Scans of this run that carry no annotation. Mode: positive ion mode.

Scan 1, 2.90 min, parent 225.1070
HIGH (>25%): 225.1099. MID (5-25%): 127.1118 109.1050 131.0872 173.1337 127.0781 163.1024 99.0440 153.1245 161.0783 207.1145 99.0789 206.0512 209.0739 121.0266 191.1403 160.9442 109.0320 207.1445. LOW (<5%): 105.0112 174.9872 169.1142 208.1472 209.1355.

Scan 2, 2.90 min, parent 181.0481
HIGH (>25%): 113.9604 177.9812.

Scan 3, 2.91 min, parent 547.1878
HIGH (>25%): 337.1026. MID (5-25%): 233.0752 338.1001 337.0422 319.0903 177.1142 267.1591. LOW (<5%): 336.9724 353.1021 285.1270 149.0676 279.1649 145.0503 303.1003 331.1054 202.9629 337.1600 281.1358 306.1415.

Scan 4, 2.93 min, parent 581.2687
HIGH (>25%): 267.1545 337.0957. MID (5-25%): 268.1578 269.1644 338.1110 365.1373 265.1435. LOW (<5%): 338.0880 266.1283 267.0859 233.0450 269.1416 339.1599 337.0429 327.1970.

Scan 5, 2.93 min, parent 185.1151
HIGH (>25%): 185.1122. MID (5-25%): 98.1051 97.0667 143.1036 139.1200 151.0686 127.0798 140.1198 95.0492 166.0552.

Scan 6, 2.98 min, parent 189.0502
HIGH (>25%): 189.0482. MID (5-25%): 123.0845 105.0112.

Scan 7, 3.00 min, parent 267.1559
HIGH (>25%): 267.1545. MID (5-25%): 249.1041. LOW (<5%): 191.1052 119.0854 109.0596 249.1936 248.1214 251.1714 265.1437 229.1163 221.1846 233.1217 251.1928 187.0818 169.0914 173.0981 120.0907 230.1308 97.0292 249.0239 250.0656 263.0132 159.0767 265.2607 209.8421.

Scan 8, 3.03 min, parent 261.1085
HIGH (>25%): 261.1093. MID (5-25%): 245.1376 227.1298 97.1049 179.1082 201.1114 158.1064 101.0498 137.0632 189.1066 227.0685 104.0792 136.0007 175.0595 242.1702. LOW (<5%): 237.0003 247.0649 207.1050 243.1225 226.1200 227.1032 244.1165 245.1152 197.1138 97.9557.

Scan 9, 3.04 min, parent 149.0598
HIGH (>25%): 149.0594. MID (5-25%): 105.0342.

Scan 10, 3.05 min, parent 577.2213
HIGH (>25%): 337.1030 577.2209 365.1360 261.1054. MID (5-25%): 366.1417 265.1479 575.2012 338.1039 367.1090 337.0109 366.0924 267.1492 293.1303 231.0877 233.0769 263.1285 575.1400 201.0037 307.1406 365.0661 309.1633 427.1736 237.1519 419.1685 507.4658 255.0676 163.0804 182.0510 277.8876. LOW (<5%): 331.0211 305.1278 207.0570 251.1329 351.1584 167.0633 339.1100.

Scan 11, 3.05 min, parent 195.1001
HIGH (>25%): 195.0977. MID (5-25%): 137.0999 133.0962 151.0985 166.1025. LOW (<5%): 151.1145 191.0003.

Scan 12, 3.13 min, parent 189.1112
HIGH (>25%): 99.0780 125.0978 97.1036 143.1105 105.0317 126.1055 171.1041 171.1376. MID (5-25%): 99.0639 171.0821 127.0081 107.0808 171.8973 177.1147.

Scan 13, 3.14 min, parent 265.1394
HIGH (>25%): 265.1403. MID (5-25%): 83.0584 249.1037 173.0590. LOW (<5%): 221.0672 204.0342 207.0968 156.0458 173.0831 109.1062 230.1505 255.1080 106.0325 205.0755 203.0737 249.1437 98.9706 131.0903 153.1555 205.0937 116.0730 245.0409 141.0685 151.1504 159.0603 174.0609 183.1264 187.0798 121.0556 229.1448 247.8601 247.1686 187.0347 237.1088 171.1191 247.1279.

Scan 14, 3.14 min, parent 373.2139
HIGH (>25%): 211.1711 212.1703 133.0825 179.0710 329.1238 178.1092 353.2013 199.1226. MID (5-25%): 137.0942 326.1549 89.0592 360.9766 263.1275 233.0961 193.1472 270.0978 197.0500 256.0047 177.1083 225.0619 327.1539 256.1295 347.2133 371.1934 134.0887 193.0899 371.1195 221.1190 135.1145 225.1062 291.0706 133.0456 244.1100 331.0910 336.1737 245.0796.

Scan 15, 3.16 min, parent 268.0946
HIGH (>25%): 249.1036. MID (5-25%): 268.0952 249.1381 161.0849 252.1959 125.0587 99.0370 107.0507 199.0678 251.1058 137.0931 209.1157 139.0776 163.9958 189.1023 231.1054 191.0983 217.0349 263.0854 189.1253 199.0338 245.0626 187.0780 129.0668 208.1395 144.0719 203.1459 213.1170 252.1252 250.1065 233.1193 147.0420 234.1587 205.0685 234.9770 248.1373.

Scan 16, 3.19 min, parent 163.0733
HIGH (>25%): 163.0760 105.0349.

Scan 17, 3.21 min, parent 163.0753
HIGH (>25%): 105.0329. MID (5-25%): 107.7644.

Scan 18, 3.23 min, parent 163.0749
HIGH (>25%): 163.0729. MID (5-25%): 105.0344 105.0096.

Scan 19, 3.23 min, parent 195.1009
HIGH (>25%): 149.0982 95.0805 121.0846 151.0340 177.0963 177.1356 167.1039.

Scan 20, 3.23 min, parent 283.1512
HIGH (>25%): 283.1501. MID (5-25%): 247.2404 267.0493 137.0645 99.1214 168.1441 263.2295 124.1202 171.1362 129.0965 143.1064 129.0763 221.0278 231.1646 267.1552 149.0571 168.0856 225.0003 184.0205 219.1448 191.1025 109.1040 181.0999 229.0459 265.1020 249.1420 95.0433 247.8161 135.1129 265.2656 110.0956 213.1848 254.0981 137.1262 197.0126 266.1294.

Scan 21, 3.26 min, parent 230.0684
HIGH (>25%): 105.0341 215.0210 230.0706 197.0101. MID (5-25%): 178.9993 150.0627 160.9934 149.0597 106.0374 163.0281 181.0300 144.9963 216.0258 214.9635 225.0773 91.0559 180.0091 95.0528 212.0997. LOW (<5%): 104.8951 211.0884 212.0607 211.1339 213.1066 160.9604 149.0340 150.0433 161.9947 217.0361 182.0351 215.9941 207.0396.

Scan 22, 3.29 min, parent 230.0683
HIGH (>25%): 105.0334 230.0683 215.0125 215.0219. MID (5-25%): 197.0108 160.9920 179.0028 150.0637 145.0189 106.0399 216.0233 150.0470 149.0560 161.9880 160.9495 223.0178 207.0582 225.0302 196.9766 160.9177 181.0273 212.0774 186.0513 212.1034 107.0160 151.0738 199.0493. LOW (<5%): 225.0587 211.1360 171.1075 204.0620 208.0639 217.0032 163.0315 105.0012 183.0326.

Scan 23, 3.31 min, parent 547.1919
HIGH (>25%): 337.1015. MID (5-25%): 338.1073 233.0761.

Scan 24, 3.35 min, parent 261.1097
HIGH (>25%): 261.1060. MID (5-25%): 97.1053 123.0698 243.1579 105.0266. LOW (<5%): 187.1223 133.1007 253.0685 150.0652 259.1212 214.1494 224.0577 227.1271 145.0871 235.0796 243.0298 242.9829 121.1028 191.1104 243.1322 247.0751 179.0707 222.0388 97.0895 171.0820 176.1422 171.0686.

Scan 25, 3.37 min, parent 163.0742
HIGH (>25%): 163.0726 105.0362. MID (5-25%): 133.1017.

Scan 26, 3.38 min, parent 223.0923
HIGH (>25%): 223.0949. MID (5-25%): 183.9132 109.0695 221.0999 216.9701 187.1064 213.0616 103.0383 198.9598 217.0733. LOW (<5%): 191.0772.

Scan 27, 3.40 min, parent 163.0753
HIGH (>25%): 163.0724. MID (5-25%): 105.0237 105.0353 145.0415.

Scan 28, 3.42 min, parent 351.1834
HIGH (>25%): 293.1366 349.1933 235.0964 349.1582 125.0998 333.1678 185.0456. MID (5-25%): 213.9882 289.1420 219.1775 221.1427 314.1951 273.1588 157.1011 307.1550 349.0981 298.2311 161.9907 303.2161 237.2172 315.2011 293.0782 323.1201 247.1358 316.7994 333.3106 346.2395 240.1450 333.1021 235.2990.

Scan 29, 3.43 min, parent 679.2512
HIGH (>25%): 365.1342 337.1033. MID (5-25%): 366.1400 338.1019. LOW (<5%): 367.1407.

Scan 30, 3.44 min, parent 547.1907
HIGH (>25%): 337.1038. MID (5-25%): 233.0790 338.1080. LOW (<5%): 233.0466.

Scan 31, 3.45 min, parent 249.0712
HIGH (>25%): 249.0682 124.0776 211.1560 129.0501 233.1418 166.9658. MID (5-25%): 177.0827 185.1014 231.0804 233.1203.

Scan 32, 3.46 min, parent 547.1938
HIGH (>25%): 337.1049. MID (5-25%): 338.1077 233.0748. LOW (<5%): 234.0867 338.0717.

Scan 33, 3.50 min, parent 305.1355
HIGH (>25%): 285.0682 264.0773 224.9768 281.0442 265.1148 302.0632 283.0439 249.0586 133.0706 181.1304 251.2219 192.0090 217.0819 207.1396 261.1192 107.0860 265.0613 286.0583 301.1083 303.1089 137.0544 283.0133 131.1451 189.0951 147.0791 175.1094 201.0598.

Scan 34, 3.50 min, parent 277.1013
HIGH (>25%): 105.0303 168.9690 217.0975 257.1874 178.9602 219.0960 267.0531 273.1167 249.1781. MID (5-25%): 260.1222.

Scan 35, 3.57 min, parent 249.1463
HIGH (>25%): 207.0960 203.0208 113.0948 191.1054 174.9992 197.0563 189.0987 153.0504.

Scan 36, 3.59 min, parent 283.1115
HIGH (>25%): 107.0500 189.1251 265.2511 149.1355 100.0871 189.0959. MID (5-25%): 115.0799 95.0880 266.2376 91.0511 271.1301 95.0650 133.0706 121.0900 185.0438 133.0571 179.1297 111.1198 179.0783 190.1321 205.1796 177.1655 247.2318 108.0398 209.1847 247.2177 243.0919 101.0626 164.0814 179.1869 232.0940 235.0011 189.1716 194.1660 262.0196 151.1087.

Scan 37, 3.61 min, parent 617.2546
HIGH (>25%): 617.2579. MID (5-25%): 337.0983 615.2331 89.0630 177.1166 291.1542 149.0597 283.1682 367.2058 141.0918 163.0773 254.1395 181.0562 353.2011 297.1113 305.0832 166.0592 289.0614 232.1219. LOW (<5%): 349.1648 221.1488 294.1663 341.1771 287.1714 177.0978 465.1956 412.9719 188.1055 252.0882 91.0574 407.2111 405.1757 308.1783 437.2155 202.9633 235.1321.

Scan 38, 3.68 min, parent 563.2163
HIGH (>25%): 337.1026. MID (5-25%): 249.1116 338.1088 233.0793 337.0272. LOW (<5%): 279.1564 251.1259 179.1091 346.2142 561.2759 323.1914 561.1845 336.9810.

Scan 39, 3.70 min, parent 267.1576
HIGH (>25%): 267.1553. MID (5-25%): 123.0486 247.0863 265.2272 210.1229 249.1405 254.1073 207.0794 251.1115 126.0932 183.0997 261.0657 149.0626 206.0790 224.0546 231.1361 201.0579 254.0577 250.1112 215.0156 187.0305 212.1092 220.1193 179.1007 247.1416.

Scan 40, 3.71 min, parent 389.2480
HIGH (>25%): 389.2472. MID (5-25%): 369.1422 387.1349 373.1699 387.2228 357.1386 337.1068 217.0759 387.1708 352.1118 307.0862 227.1019 319.0947 171.1017 381.6532 137.1012 323.1717 207.0655 249.0278 329.1233 149.0258 111.0797 352.0391 215.0168 369.1737 370.0764 167.0818 343.1373 369.0958 97.0983 219.0776 339.1203 217.1280 198.1392 203.0390 279.0482.

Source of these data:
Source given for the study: environmental samples
MS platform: maXis
Study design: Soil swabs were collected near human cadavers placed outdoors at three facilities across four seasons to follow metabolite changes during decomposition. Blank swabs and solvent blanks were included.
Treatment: cadaver decomposition
Material: soil swab near human cadaver
Method: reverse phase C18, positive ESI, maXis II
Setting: temperate forest facility
Title: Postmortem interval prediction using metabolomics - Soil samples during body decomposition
